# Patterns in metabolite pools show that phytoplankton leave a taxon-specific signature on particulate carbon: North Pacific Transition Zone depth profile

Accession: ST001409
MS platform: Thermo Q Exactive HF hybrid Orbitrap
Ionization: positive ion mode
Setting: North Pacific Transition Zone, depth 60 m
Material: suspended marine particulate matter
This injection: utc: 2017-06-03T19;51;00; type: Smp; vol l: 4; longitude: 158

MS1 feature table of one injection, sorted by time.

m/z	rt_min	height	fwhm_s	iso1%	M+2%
89.035	0.14	5.1e4	13	-	-
227.550	0.14	4.3e4	30	-	-
182.033	0.14	3.8e4	14	-	-
342.108	0.15	1.4e5	5	-	-
60.081	0.15	7.9e4	32	-	-
323.269	0.15	5.3e4	10	-	-
384.403	0.15	4.2e4	4	-	-
288.207	0.15	4.1e4	7	-	-
183.113	0.15	4.0e4	65	-	-
325.321	0.15	3.9e4	6	-	-
259.148	0.17	9.8e4	9	-	-
166.046	0.17	6.5e4	19	-	-
211.107	0.18	5.1e4	13	-	-
144.077	0.18	5.0e4	85	-	-
382.200	0.18	4.7e4	39	-	-
359.965	0.18	4.7e4	14	-	-
239.944	0.18	4.4e4	6	-	-
288.144	0.18	4.3e4	7	-	-
430.281	0.18	4.0e4	7	-	-
174.112	0.18	3.4e4	10	-	-
357.098	0.20	2.6e5	38	-	-
124.041	0.20	1.1e5	13	-	-
384.978	0.20	9.8e4	16	-	-
122.060	0.20	8.2e4	47	-	-
95.069	0.20	5.2e4	24	-	-
316.175	0.20	4.4e4	10	-	-
126.055	0.20	4.0e4	23	-	-
210.112	0.20	4.0e4	56	-	-
100.051	0.20	3.9e4	42	-	-
356.233	0.20	3.1e4	6	-	-
316.284	0.20	3.1e4	14	-	-
398.994	0.22	2.2e5	21	-	-
357.967	0.22	1.1e5	12	-	-
362.067	0.22	3.9e4	18	-	-
400.992	0.23	1.0e5	21	-	-
386.976	0.23	4.9e4	11	-	-
199.049	0.23	4.7e4	85	-	-
237.946	0.23	4.3e4	21	-	-
323.175	0.23	4.2e4	78	-	-
176.093	0.23	3.2e4	34	-	-
